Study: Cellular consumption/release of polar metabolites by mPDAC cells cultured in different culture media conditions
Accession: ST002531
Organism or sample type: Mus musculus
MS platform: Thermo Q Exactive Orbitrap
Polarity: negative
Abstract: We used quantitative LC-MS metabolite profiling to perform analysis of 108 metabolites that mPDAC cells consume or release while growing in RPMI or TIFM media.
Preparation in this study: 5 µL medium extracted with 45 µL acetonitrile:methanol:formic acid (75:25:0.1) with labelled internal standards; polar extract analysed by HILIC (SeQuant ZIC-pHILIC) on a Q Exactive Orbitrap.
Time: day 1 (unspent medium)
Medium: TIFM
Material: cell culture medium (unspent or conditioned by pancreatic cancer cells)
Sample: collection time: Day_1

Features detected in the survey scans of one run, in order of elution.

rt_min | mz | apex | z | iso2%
12.52 | 637.906 | 2.7e4 | - | -
12.52 | 156.945 | 2.4e4 | - | -
12.52 | 172.952 | 2.0e4 | - | -
12.54 | 270.105 | 1.4e5 | - | -
12.54 | 352.112 | 1.4e5 | - | -
12.54 | 262.955 | 1.3e5 | - | -
12.54 | 116.929 | 1.1e5 | - | -
12.54 | 292.894 | 9.8e4 | - | -
12.54 | 90.995 | 8.6e4 | - | -
12.54 | 200.988 | 8.2e4 | - | -
12.54 | 288.952 | 7.8e4 | - | -
12.54 | 370.872 | 6.6e4 | 1 | -
12.54 | 311.904 | 6.1e4 | - | -
12.54 | 258.923 | 5.5e4 | - | -
12.54 | 210.974 | 5.5e4 | - | -
12.54 | 162.962 | 3.3e4 | - | -
12.54 | 366.930 | 3.2e4 | - | -
12.54 | 312.902 | 3.1e4 | - | -
12.54 | 145.052 | 2.7e4 | - | -
12.54 | 196.905 | 2.3e4 | - | -
12.54 | 236.955 | 2.1e4 | - | -
12.54 | 332.901 | 2.1e4 | - | -
12.56 | 247.059 | 6.1e4 | - | -
12.56 | 332.862 | 4.3e4 | - | -
12.56 | 330.864 | 3.5e4 | - | -
12.56 | 290.959 | 2.9e4 | - | -
12.56 | 155.948 | 2.8e4 | - | -
12.56 | 255.884 | 2.7e4 | - | -
12.56 | 94.990 | 2.4e4 | - | -
12.56 | 212.981 | 2.3e4 | - | -
12.56 | 325.187 | 2.0e4 | - | -
12.56 | 141.021 | 2.0e4 | - | -
12.58 | 255.086 | 6.4e4 | - | -
12.58 | 188.941 | 5.1e4 | - | -
12.58 | 340.933 | 4.9e4 | - | -
12.58 | 94.990 | 2.7e4 | - | -
12.60 | 406.906 | 8.5e4 | - | -
12.60 | 216.983 | 7.4e4 | - | -
12.60 | 166.959 | 5.6e4 | - | -
12.60 | 122.969 | 5.0e4 | - | -
12.60 | 228.934 | 3.3e4 | - | -
12.60 | 242.963 | 3.0e4 | - | -
12.62 | 348.905 | 1.4e5 | - | -
12.62 | 252.917 | 8.7e4 | - | -
12.62 | 271.927 | 7.9e4 | - | -
12.62 | 272.924 | 6.6e4 | - | -
12.62 | 298.916 | 3.5e4 | - | -
12.64 | 87.009 | 2.5e5 | - | -
12.64 | 442.965 | 3.0e4 | - | -
12.66 | 174.939 | 1.4e5 | - | -
12.68 | 76.971 | 2.2e5 | - | -
12.68 | 359.005 | 6.0e4 | - | -
12.70 | 138.972 | 1.0e5 | - | -
12.70 | 159.478 | 1.0e5 | - | -
12.70 | 449.955 | 6.3e4 | - | -
12.70 | 158.936 | 5.2e4 | - | -
12.70 | 115.004 | 5.0e4 | - | -
12.70 | 104.004 | 3.7e4 | - | -
12.70 | 244.967 | 3.1e4 | - | -
12.72 | 450.952 | 1.9e5 | 1 | -
12.72 | 196.925 | 1.7e5 | - | -
12.72 | 136.045 | 1.2e5 | - | -
12.72 | 378.994 | 9.3e4 | - | -
12.72 | 74.025 | 4.1e4 | - | -
12.72 | 166.995 | 3.5e4 | - | -
12.72 | 75.796 | 2.5e4 | - | -
12.74 | 191.040 | 2.0e5 | - | -
12.74 | 216.911 | 1.9e5 | - | -
12.74 | 191.003 | 1.3e5 | - | -
12.74 | 310.972 | 1.1e5 | - | -
12.74 | 116.026 | 1.1e5 | - | -
12.74 | 118.943 | 9.7e4 | - | -
12.74 | 98.957 | 7.7e4 | - | -
12.74 | 336.861 | 5.8e4 | - | -
12.74 | 221.007 | 4.6e4 | - | -
12.74 | 105.937 | 4.6e4 | - | -
12.74 | 74.994 | 4.5e4 | - | -
12.74 | 541.275 | 4.2e4 | - | -
12.74 | 98.805 | 4.2e4 | - | -
12.74 | 162.539 | 4.2e4 | - | -
12.74 | 138.055 | 3.3e4 | - | -
12.74 | 94.972 | 3.1e4 | - | -
12.74 | 138.008 | 3.0e4 | - | -
12.74 | 74.843 | 2.7e4 | - | -
12.76 | 191.006 | 2.0e5 | - | -
12.76 | 190.982 | 1.5e5 | - | -
12.76 | 301.016 | 1.3e5 | - | -
12.76 | 391.036 | 1.3e5 | - | -
12.76 | 134.037 | 1.2e5 | - | -
12.76 | 159.474 | 1.1e5 | - | -
12.76 | 199.046 | 8.2e4 | - | -
12.76 | 423.931 | 5.0e4 | - | -
12.76 | 384.524 | 4.5e4 | - | -
12.76 | 463.955 | 4.4e4 | - | -
12.76 | 91.041 | 4.0e4 | - | -
12.76 | 638.232 | 4.0e4 | - | -
12.76 | 150.204 | 3.6e4 | - | -
12.76 | 86.022 | 3.4e4 | - | -
12.76 | 332.954 | 3.4e4 | - | -
12.76 | 82.274 | 2.5e4 | - | -
